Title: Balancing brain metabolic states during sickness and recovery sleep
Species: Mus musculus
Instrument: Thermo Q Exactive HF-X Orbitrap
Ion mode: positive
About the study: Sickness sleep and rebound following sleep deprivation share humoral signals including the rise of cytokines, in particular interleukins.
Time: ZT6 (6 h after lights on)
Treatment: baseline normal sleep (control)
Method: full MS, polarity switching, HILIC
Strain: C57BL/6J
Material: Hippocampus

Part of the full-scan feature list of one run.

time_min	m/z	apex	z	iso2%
10.75	245.0763	4.5e5	-	-
10.75	404.0242	3.2e5	-	-
10.75	621.1914	3.2e5	-	-
10.75	236.9373	3.1e5	-	-
10.77	84.0442	5.6e6	1	-
10.77	287.0865	2.4e6	1	-
10.77	657.0241	9.9e5	-	-
10.77	76.2729	8.9e5	-	-
10.77	76.2736	6.4e5	-	-
10.77	269.0761	4.6e5	-	-
10.77	481.0607	4.3e5	-	-
10.77	136.0391	4.3e5	-	-
10.77	195.0760	3.0e5	-	-
10.77	185.0552	2.7e5	-	-
10.79	95.9961	7.1e5	-	-
10.79	123.0400	5.8e5	-	-
10.81	176.9644	3.3e6	-	-
10.81	621.4418	1.2e6	-	-
10.81	186.9999	8.8e5	-	-
10.81	210.1332	8.4e5	-	-
10.81	193.9874	4.7e5	-	-
10.81	202.1797	4.2e5	-	-
10.81	140.9944	4.0e5	-	-
10.83	176.9649	3.9e6	-	-
10.83	257.9769	2.7e6	1	-
10.83	176.9780	2.2e6	-	-
10.83	194.0055	9.9e5	-	-
10.83	177.6573	8.7e5	-	-
10.83	176.2884	8.2e5	-	-
10.83	585.8149	7.4e5	-	-
10.83	721.8876	7.1e5	-	-
10.83	351.0137	3.6e5	-	-
10.85	374.9034	3.9e6	1	12
10.85	239.9664	2.5e6	-	-
10.85	726.8298	1.8e6	-	-
10.85	194.9943	1.4e6	-	-
10.85	392.9139	1.4e6	-	-
10.85	545.9243	9.4e5	-	-
10.85	902.7936	5.8e5	-	-
10.85	241.9639	4.8e5	-	-
10.85	414.8610	4.7e5	-	-
10.85	78.3164	4.2e5	-	-
10.85	584.8172	4.1e5	-	-
10.85	78.3170	3.8e5	-	-
10.87	88.2320	5.5e6	-	-
10.87	195.0007	4.9e6	-	-
10.87	550.8670	4.6e6	1	-
10.87	88.2329	4.2e6	-	-
10.87	415.9299	3.3e6	1	-
10.87	95.9964	2.5e6	-	-
10.87	706.8656	1.1e6	-	-
10.87	132.2226	7.2e5	-	-
10.87	78.9938	4.2e5	-	-
10.87	431.0845	4.1e5	-	-
10.89	194.9814	1.8e6	-	-
10.89	315.9408	1.1e6	-	-
10.89	409.8514	6.8e5	-	-
10.89	97.0047	6.1e5	-	-
10.89	132.2242	6.0e5	-	-
10.89	408.8538	5.1e5	-	-
10.89	572.8142	5.0e5	-	-
10.89	158.9565	4.2e5	-	-
10.89	450.8781	3.9e5	-	-
10.89	897.8510	3.8e5	-	-
10.90	176.9744	5.6e6	1	-
10.90	352.9443	3.2e6	-	-
10.90	194.0015	2.7e6	-	-
10.90	552.8552	1.7e6	-	-
10.90	140.0105	1.3e6	-	-
10.90	176.9865	1.2e6	-	-
10.90	710.2187	1.2e6	-	-
10.90	710.0751	1.2e6	-	-
10.90	176.9807	9.1e5	-	-
10.90	238.0372	5.0e5	-	-
10.90	273.9167	4.1e5	-	-
10.90	259.9746	3.7e5	-	-
10.90	449.8800	3.2e5	-	-
10.90	274.9142	2.9e5	-	-
10.90	158.9555	2.7e5	-	-
10.92	352.9859	3.0e6	-	-
10.92	176.9830	1.7e6	-	-
10.92	705.8648	1.5e6	-	-
10.92	194.0121	7.2e5	-	-
10.92	314.9431	6.0e5	-	-
10.92	352.9706	5.6e5	-	-
10.92	160.9646	4.5e5	-	-
10.92	140.9493	3.7e5	-	-
10.94	193.9765	2.4e6	-	-
10.94	376.8921	2.2e6	-	-
10.94	307.5841	1.7e6	-	-
10.94	613.1574	1.5e6	1	-
10.94	220.0015	6.0e5	-	-
10.94	621.0650	4.6e5	-	-
10.96	194.0038	2.0e6	-	-
10.96	352.9503	1.9e6	-	-
10.96	95.9964	1.6e6	-	-
10.96	176.9593	1.4e6	-	-
10.96	308.0801	1.2e6	-	-
10.96	659.6684	9.3e5	-	-
10.96	710.3608	7.6e5	-	-
